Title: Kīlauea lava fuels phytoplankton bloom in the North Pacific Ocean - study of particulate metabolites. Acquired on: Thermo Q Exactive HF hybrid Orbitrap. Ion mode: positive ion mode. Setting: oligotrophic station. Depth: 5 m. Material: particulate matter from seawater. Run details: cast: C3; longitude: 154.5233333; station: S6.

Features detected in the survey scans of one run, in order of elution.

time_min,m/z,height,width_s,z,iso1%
0.77,291.1048,6.4e5,2,-,-
0.77,94.5471,5.9e5,7,-,-
0.77,268.0790,5.8e5,1,-,-
0.77,231.9707,4.1e5,7,-,-
0.77,454.9780,3.6e5,2,-,-
0.77,370.0523,2.9e5,2,-,-
0.77,281.8976,2.8e5,5,-,-
0.77,233.9680,2.7e5,6,-,-
0.77,273.0943,2.4e5,2,-,-
0.77,142.0096,2.1e5,5,-,-
0.77,127.0728,7.2e5,2,-,-
0.77,118.1228,6.2e5,2,-,-
0.77,160.0368,6.1e5,2,-,-
0.77,260.9354,4.7e5,9,-,-
0.77,122.5473,4.7e5,9,-,-
0.77,262.9325,4.0e5,8,-,-
0.77,248.9523,3.4e5,7,-,-
0.77,214.9425,2.8e5,8,-,-
0.77,103.0507,2.3e5,7,-,-
0.77,93.0218,2.2e5,6,-,-
0.78,145.1082,4.0e5,2,-,-
0.78,289.1392,3.3e5,3,-,-
0.78,364.7246,2.5e5,7,-,-
0.78,186.0275,2.3e5,7,-,-
0.78,111.0919,2.2e5,4,-,-
0.78,162.0148,2.1e5,5,-,-
0.78,162.0073,1.6e5,174,-,-
0.78,182.0672,4.9e5,5,-,-
0.78,391.0323,2.9e5,3,-,-
0.78,116.1072,1.9e5,7,-,-
0.78,413.0143,1.7e5,2,-,-
0.79,156.1018,2.8e5,4,-,-
0.79,165.0886,1.2e5,3,-,-
0.79,265.1312,7.2e5,3,-,-
0.79,326.8304,3.3e5,8,-,-
0.79,369.0504,2.7e5,3,-,-
0.79,94.0059,2.5e5,13,-,-
0.79,267.1283,2.0e5,2,-,-
0.79,284.8316,1.8e5,4,-,-
0.79,143.1066,1.7e5,13,-,-
0.79,350.8221,1.6e5,4,-,-
0.79,504.6208,1.4e5,1,-,-
0.80,213.0358,2.1e5,4,-,-
0.80,504.7008,1.4e5,3,-,-
0.80,171.0991,1.4e5,14,-,-
0.80,161.0630,6.7e5,4,-,-
0.80,96.0448,2.1e5,3,-,-
0.80,236.9980,1.9e5,4,-,-
0.80,454.7737,1.5e5,5,-,-
0.80,452.7766,1.5e5,4,-,-
0.80,210.9133,1.2e5,6,-,-
0.81,129.0523,5.6e5,3,-,-
0.81,130.0499,4.0e5,2,-,-
0.81,148.0967,3.3e5,7,-,-
0.81,512.6722,1.5e5,3,-,-
0.81,148.0426,3.7e5,5,-,-
0.81,130.0975,3.3e5,2,-,-
0.81,191.0539,2.7e5,4,-,-
0.81,386.7862,2.6e5,8,-,-
0.81,351.1161,1.9e5,2,-,-
0.81,166.0532,1.5e5,4,-,-
0.81,258.9809,1.3e5,3,-,-
0.82,168.1018,4.1e5,5,-,-
0.82,192.1594,1.6e5,1,-,-
0.82,126.0413,1.0e5,4,-,-
0.82,166.9162,3.2e5,11,-,-
0.82,338.9594,1.2e5,3,-,-
0.82,202.9593,1.1e5,2,-,-
0.82,310.8623,9.3e4,3,-,-
0.83,102.0917,5.6e5,29,-,-
0.83,122.0602,2.4e5,12,-,-
0.83,158.9809,8.9e4,2,-,-
0.85,207.0685,4.3e5,3,-,-
0.85,99.0557,2.9e5,45,-,-
0.85,168.0960,2.5e5,2,-,-
0.85,284.8495,2.1e5,8,-,-
0.85,352.8445,1.7e5,5,-,-
0.85,175.1189,1.5e5,2,-,-
0.85,297.9328,1.3e5,13,-,-
0.85,215.0890,1.2e5,2,-,-
0.85,180.5745,9.6e4,6,-,-
0.85,420.8318,9.6e4,3,-,-
0.85,193.9736,8.5e4,2,-,-
0.85,374.8205,8.2e4,2,-,-
0.85,150.0774,5.1e5,2,-,-
0.85,267.9174,2.3e5,10,-,-
0.85,313.9103,1.7e5,6,-,-
0.85,364.8104,1.5e5,5,-,-
0.85,315.9433,1.2e5,4,-,-
0.85,332.7792,1.1e5,2,-,-
0.85,144.9343,9.5e4,13,-,-
0.85,216.0954,7.5e4,1,-,-
0.86,229.9580,4.1e5,19,-,-
0.86,316.9775,2.0e5,19,-,-
0.86,239.9166,1.1e5,4,-,-
0.86,144.6051,8.7e4,1,-,-
0.86,268.0791,5.8e5,2,-,-
0.86,223.0633,1.9e5,3,-,-
0.86,196.0968,1.5e5,3,-,-
0.86,290.0609,1.5e5,2,-,-
0.86,120.0235,1.2e5,3,-,-
0.87,228.9239,7.1e5,11,1,12
0.87,212.0740,5.7e5,58,-,-
0.87,205.0892,4.3e5,2,-,-
0.87,250.0798,2.5e5,2,-,-
0.87,218.1386,2.4e5,4,-,-
0.87,306.8516,2.2e5,7,-,-
0.87,146.0923,2.2e5,2,-,-
0.87,226.8908,2.0e5,15,-,-
0.87,228.0977,1.8e5,2,-,-
0.87,177.0579,1.7e5,2,-,-
0.87,239.0335,1.1e5,11,-,-
0.87,330.8627,1.0e5,3,-,-
0.87,303.1550,6.7e5,3,1,15
0.87,190.1437,5.9e5,2,-,-
0.87,125.0790,5.5e5,2,-,-
0.87,97.0844,2.5e5,1,-,-
0.87,284.8698,2.3e5,14,-,-
0.87,262.8879,2.0e5,26,-,-
0.87,125.0962,1.7e5,38,-,-
0.87,97.0652,1.4e5,90,-,-
0.87,111.0808,1.1e5,25,-,-
0.87,109.1015,1.1e5,46,-,-
0.88,228.1342,5.9e5,1,-,-
0.88,102.9706,4.8e5,123,-,-
0.88,332.0754,3.3e5,1,-,-
0.88,105.0036,3.1e5,4,-,-
0.88,613.1593,2.0e5,1,-,-
0.88,101.0036,1.8e5,1,-,-
0.88,113.0600,1.7e5,7,-,-
0.88,222.9196,1.2e5,3,-,-
0.88,119.0359,1.2e5,16,-,-
0.88,238.0673,8.3e4,3,-,-
0.88,97.0765,5.0e5,1,-,-
0.88,348.0704,3.4e5,2,-,-
0.88,99.0445,2.0e5,3,-,-
0.88,370.0525,1.9e5,1,-,-
0.88,120.9810,1.8e5,68,-,-
0.88,169.0971,1.8e5,1,-,-
0.88,148.0273,1.6e5,12,-,-
0.88,156.0141,8.9e4,7,-,-
0.88,140.5337,8.6e4,22,-,-
0.89,158.1539,4.8e5,2,-,-
0.89,101.1077,4.8e5,2,-,-
0.89,206.0756,3.8e5,2,-,-
0.89,260.1968,3.5e5,2,-,-
0.89,168.5649,3.3e5,44,-,-
0.89,196.1444,3.1e5,1,-,-
0.89,173.1000,2.6e5,1,-,-
0.89,212.1281,2.4e5,1,-,-
0.89,345.0459,2.4e5,1,-,-
0.89,210.1236,2.1e5,2,-,-
0.89,533.2387,1.6e5,1,-,-
0.89,213.1232,1.4e5,2,-,-
0.89,178.0862,1.4e5,1,-,-
0.89,96.0448,1.3e5,4,-,-
0.89,165.0886,9.2e4,3,-,-
0.89,157.1223,7.6e4,24,-,-
0.89,242.1499,6.4e5,1,-,-
0.89,351.1162,4.9e5,2,-,-
0.89,183.0764,3.4e5,1,-,-
0.89,258.1448,3.0e5,1,-,-
0.89,317.1343,2.3e5,1,-,-
0.89,229.1547,2.2e5,2,-,-
0.89,126.0663,2.0e5,1,-,-
0.89,373.0983,1.9e5,1,-,-
0.89,129.0911,1.3e5,16,-,-
0.89,110.0604,1.2e5,3,-,-
0.89,122.0333,9.3e4,2,-,-
0.89,113.0964,8.1e4,10,-,-
0.89,98.0969,7.7e4,95,-,-
0.89,364.8777,7.5e4,1,-,-
0.90,209.0445,8.0e5,2,-,-
0.90,202.1801,5.9e5,2,-,-
0.90,244.0136,5.4e5,2,-,-
0.90,221.0841,4.9e5,3,-,-
0.90,308.9541,4.2e5,2,-,-
0.90,116.0529,3.8e5,3,-,-
0.90,127.0326,3.6e5,2,-,-
0.90,270.1811,2.9e5,2,-,-
0.90,250.6001,2.7e5,2,-,-
0.90,224.9815,2.6e5,2,-,-
0.90,330.9360,2.3e5,3,-,-
0.90,137.0587,2.3e5,1,-,-
0.90,248.9604,2.2e5,3,-,-
0.90,304.9220,2.1e5,2,-,-
0.90,260.9456,2.0e5,2,-,-
0.90,282.9275,1.8e5,2,-,-
0.90,262.9427,1.7e5,2,-,-
0.90,125.5525,1.6e5,2,-,-
0.90,101.0601,1.6e5,21,-,-
0.90,114.0447,1.6e5,2,-,-
0.90,232.9801,1.5e5,2,-,-
0.90,220.9975,1.5e5,2,-,-
0.90,211.0418,1.3e5,1,-,-
0.90,180.1362,1.2e5,2,-,-
0.90,185.0486,1.2e5,1,-,-
0.90,187.0563,1.2e5,2,-,-
0.90,354.9470,1.1e5,3,-,-
0.90,108.0811,1.0e5,6,-,-
0.90,208.0646,9.7e4,2,-,-
0.90,388.8946,9.7e4,2,-,-
0.90,276.9232,8.0e4,2,-,-
0.90,246.9634,6.0e5,3,-,-
0.90,191.0338,6.0e5,2,-,-
0.90,204.1594,5.3e5,2,-,-
0.90,184.9797,3.1e5,2,-,-
0.90,243.0590,2.9e5,2,-,-
0.90,162.9977,2.7e5,2,-,-
0.90,246.0108,2.4e5,2,-,-
0.90,179.0164,2.3e5,2,-,-
0.90,306.0042,2.1e5,2,-,-
0.90,267.0800,2.1e5,1,-,-
0.90,120.0237,2.0e5,3,-,-
0.90,200.0404,2.0e5,2,-,-
0.90,180.0697,1.9e5,2,-,-
0.90,220.0430,1.8e5,2,-,-
0.90,254.0423,1.6e5,2,-,-
0.90,222.0315,1.5e5,1,-,-
0.90,286.9721,1.5e5,2,-,-
0.90,259.9911,1.5e5,2,-,-
0.90,289.0618,1.4e5,1,-,-
0.90,182.0298,1.3e5,1,-,-
0.90,228.9933,1.3e5,2,-,-
0.90,228.0351,1.2e5,2,-,-
0.90,205.0194,1.2e5,1,-,-
0.90,242.9383,1.2e5,2,-,-
0.90,284.9246,1.2e5,2,-,-
0.90,306.9189,1.1e5,3,-,-
0.90,231.0264,1.1e5,2,-,-
0.90,133.5412,1.1e5,1,-,-
0.90,304.9701,1.1e5,2,-,-
0.90,246.1447,1.0e5,3,-,-
0.90,376.9289,1.0e5,3,-,-
0.90,300.0353,9.5e4,1,-,-
0.90,197.0270,8.9e4,1,-,-
0.90,248.0381,8.3e4,2,-,-
0.90,185.0311,7.8e4,12,-,-
0.90,148.0604,6.4e4,11,-,-
0.91,190.0125,6.5e5,2,-,-
0.91,253.1103,3.5e5,1,-,-
0.91,233.1495,2.0e5,2,-,-
0.91,110.0352,1.7e5,1,-,-
0.91,223.0563,1.7e5,2,-,-
0.91,222.1125,1.6e5,2,-,-
0.91,198.0074,1.4e5,2,-,-
0.91,175.0356,1.3e5,1,-,-
0.91,197.1145,1.1e5,1,-,-
0.91,140.0342,1.0e5,2,-,-
0.91,112.0396,7.1e4,1,-,-
0.91,153.0537,8.3e5,2,-,-
0.91,196.0206,7.7e5,2,-,-
0.91,212.1393,5.5e5,2,-,-
0.91,153.0407,4.7e5,2,-,-
0.91,168.1230,4.2e5,2,-,-
0.91,196.1543,3.9e5,1,-,-
0.91,270.9582,3.0e5,2,-,-
0.91,135.0302,2.8e5,2,-,-
0.91,278.0370,2.7e5,2,-,-
0.91,325.0881,2.6e5,1,-,-
0.91,166.0724,2.4e5,2,-,-
0.91,212.9994,2.3e5,2,-,-
0.91,220.0315,1.7e5,2,-,-
0.91,294.0145,1.6e5,2,-,-
0.91,309.0347,1.5e5,1,-,-
0.91,113.0348,1.2e5,2,-,-
0.91,141.0910,1.2e5,68,-,-
0.91,236.0090,1.2e5,1,-,-
0.92,184.0968,3.7e5,2,-,-
0.92,250.1107,3.3e5,3,-,-
0.92,195.1128,3.0e5,2,-,-
0.92,260.1605,2.4e5,3,-,-
0.92,157.0471,1.7e5,2,-,-
0.92,172.1696,1.3e5,1,-,-
0.92,323.0911,1.3e5,39,-,-
0.92,91.0280,1.2e5,46,-,-
0.92,126.0414,1.2e5,13,-,-
0.92,193.0627,1.1e5,14,-,-
0.92,364.1174,1.1e5,2,-,-
0.92,315.9435,8.6e4,8,-,-
0.92,224.0777,7.6e4,1,-,-
0.92,195.1209,6.5e4,7,-,-
0.92,288.2029,2.3e5,3,-,-
0.92,214.1548,1.4e5,2,-,-
0.92,241.1546,1.3e5,2,-,-
0.92,221.1760,8.3e4,2,-,-
0.92,338.8567,7.2e4,3,-,-
0.92,212.0528,7.0e4,1,-,-
0.93,233.0995,4.4e5,3,-,-
0.93,208.1001,9.8e4,2,-,-
0.93,253.0562,8.7e4,2,-,-
0.93,239.9167,8.5e4,11,-,-
0.93,326.8306,8.0e4,10,-,-
0.93,111.0443,7.5e4,41,-,-
0.93,306.7655,7.5e4,5,-,-
0.93,253.9377,7.3e4,8,-,-
0.93,247.9558,6.8e4,8,-,-
0.93,386.7864,6.8e4,2,-,-
0.93,408.7022,6.4e4,5,-,-
0.93,229.9247,5.5e4,6,-,-
0.94,94.5461,4.8e5,4,-,-
0.94,198.1488,1.7e5,3,-,-
0.94,394.8182,8.7e4,7,-,-
0.94,219.8914,8.2e4,7,-,-
0.94,160.0203,7.6e4,15,-,-
0.94,398.7521,6.7e4,3,-,-
0.94,328.8277,6.4e4,4,-,-
0.94,230.9218,6.2e4,4,-,-
0.94,104.9082,6.1e4,28,-,-
0.94,221.1396,1.3e5,2,-,-
0.94,180.5744,1.1e5,4,-,-
0.94,309.9391,8.2e4,15,-,-
0.94,114.4976,8.0e4,16,-,-
0.94,273.8557,8.0e4,12,-,-
0.94,210.9134,7.5e4,8,-,-
0.94,313.8142,7.0e4,1,-,-
0.94,157.0859,6.3e4,8,-,-
0.94,366.7214,6.3e4,3,-,-
0.94,375.0376,5.9e4,3,-,-
0.94,223.9390,5.1e4,3,-,-
0.95,244.0237,2.7e5,21,-,-
0.95,416.1777,2.4e5,2,-,-
0.95,450.1389,1.4e5,2,-,-
0.95,267.1815,1.2e5,2,-,-
0.95,361.1606,1.0e5,1,-,-
0.95,330.8628,8.2e4,6,-,-
0.95,294.8852,8.1e4,8,-,-
0.95,210.8558,7.9e4,10,-,-
0.95,310.7596,7.5e4,10,-,-
0.95,223.0967,7.4e4,10,-,-
0.95,396.8153,7.0e4,3,-,-
0.95,311.8170,6.9e4,7,-,-
0.95,277.8500,6.9e4,8,-,-
0.95,438.1597,6.9e4,1,-,-
0.95,364.8105,6.5e4,5,-,-
0.95,291.8304,6.4e4,8,-,-
0.95,414.1622,6.4e4,1,-,-
0.95,120.0238,3.3e5,3,-,-
0.95,245.9586,8.4e4,8,-,-
0.95,126.0055,8.1e4,13,-,-
0.95,280.9932,7.3e4,15,-,-
0.95,354.7377,6.0e4,5,-,-
0.95,252.8368,5.9e4,3,-,-
0.95,238.0673,5.2e4,6,-,-
0.96,247.1289,2.1e5,5,-,-
0.96,126.9897,1.4e5,144,-,-
0.96,233.1244,1.0e5,2,-,-
0.96,163.0186,9.7e4,12,-,-
0.96,201.0655,9.2e4,2,-,-
0.96,191.9266,8.1e4,19,-,-
0.96,239.9666,7.0e4,12,-,-
0.96,155.9932,6.8e4,4,-,-
0.96,318.9751,5.8e4,7,-,-
0.96,299.9303,5.3e4,4,-,-
0.96,163.1328,5.2e4,4,-,-
0.96,238.1073,4.9e4,2,-,-
0.96,317.1344,4.2e5,2,-,-
0.96,129.9792,1.4e5,178,-,-
0.96,241.9995,1.1e5,11,-,-
0.96,228.0800,9.1e4,2,-,-
0.96,183.0364,9.0e4,15,-,-
0.96,171.0075,6.4e4,7,-,-
0.96,186.8966,6.0e4,3,-,-
0.96,152.9471,5.4e4,24,-,-
0.97,94.5461,5.1e5,16,-,-
0.97,197.1223,2.1e5,2,-,-
0.97,198.0622,1.0e5,2,-,-
0.97,222.9196,9.0e4,10,-,-
0.97,338.9595,8.6e4,10,-,-
0.97,217.9890,7.6e4,35,-,-
0.97,208.8587,7.3e4,16,-,-
0.97,257.8886,6.0e4,15,-,-
0.97,215.9800,5.5e4,15,-,-
0.97,269.8727,5.5e4,2,-,-
0.97,286.9494,4.7e4,3,-,-
0.97,123.0439,5.1e5,2,-,-
0.97,218.9746,3.2e5,136,-,-
0.97,203.1390,3.0e5,5,-,-
0.97,221.0077,3.0e5,33,-,-
0.97,91.0547,2.0e5,3,-,-
0.97,204.0632,1.1e5,2,-,-
0.97,229.1547,9.4e4,2,-,-
0.97,301.1393,8.3e4,1,-,-
0.97,148.0725,7.9e4,1,-,-
0.97,130.0235,7.7e4,20,-,-
0.97,186.0276,7.5e4,15,-,-
0.97,293.9615,7.3e4,8,-,-
0.97,262.9126,7.1e4,28,-,-
0.97,255.9442,6.9e4,21,-,-
0.97,111.0124,5.7e4,5,-,-
0.97,185.1536,5.0e4,5,-,-
0.98,119.0494,2.9e5,2,-,-
0.98,147.0440,2.5e5,2,-,-
0.98,226.0451,1.7e5,2,-,-
0.98,317.1708,1.5e5,2,-,-
0.98,160.9821,1.1e5,2,-,-
0.98,235.9067,1.0e5,28,-,-
0.98,264.9298,5.3e4,2,-,-
0.98,122.0602,2.1e5,5,-,-
0.98,162.0022,7.8e4,13,-,-
